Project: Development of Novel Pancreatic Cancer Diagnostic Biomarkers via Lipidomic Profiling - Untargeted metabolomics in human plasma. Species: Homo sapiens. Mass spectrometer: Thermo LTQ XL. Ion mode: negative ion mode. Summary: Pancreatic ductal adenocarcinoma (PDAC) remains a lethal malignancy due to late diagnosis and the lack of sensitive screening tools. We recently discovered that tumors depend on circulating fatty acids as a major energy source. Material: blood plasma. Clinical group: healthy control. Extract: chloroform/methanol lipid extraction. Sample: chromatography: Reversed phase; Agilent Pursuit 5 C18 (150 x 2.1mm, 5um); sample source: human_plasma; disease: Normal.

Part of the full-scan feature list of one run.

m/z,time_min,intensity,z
239.1,8.02,2.0e4,-
293.2,8.02,1.6e4,-
327.3,8.02,1.5e4,-
250.1,8.07,1.6e5,-
251.1,8.12,2.4e4,-
830.6,8.14,8.8e4,1
201.1,8.24,5.5e4,-
138.0,8.24,3.4e4,-
243.2,8.29,4.5e4,-
215.2,8.31,4.3e4,-
243.2,8.34,5.3e4,-
181.0,8.36,2.8e4,-
341.3,8.37,2.3e4,-
239.1,8.48,1.7e4,-
856.6,8.52,3.3e4,-
145.1,8.57,5.3e4,-
131.1,8.57,2.9e4,-
159.1,8.64,5.4e4,-
243.2,8.64,5.2e4,-
187.1,8.69,8.6e4,-
215.2,8.69,5.3e4,-
299.3,8.69,4.3e4,-
173.1,8.70,1.4e5,-
201.1,8.70,7.1e4,-
229.2,8.70,6.6e4,-
243.2,8.70,5.9e4,-
181.0,8.70,5.0e4,-
285.2,8.70,4.5e4,-
103.0,8.70,3.2e4,-
327.3,8.70,2.8e4,-
249.0,8.70,2.5e4,-
293.2,8.75,2.6e4,-
803.6,8.86,2.4e4,-
173.1,8.93,1.1e5,-
91.0,8.93,2.8e4,-
341.3,8.93,1.9e4,-
159.0,9.00,2.7e4,-
833.6,9.02,2.2e4,-
251.1,9.02,1.7e4,-
832.6,9.08,4.2e4,-
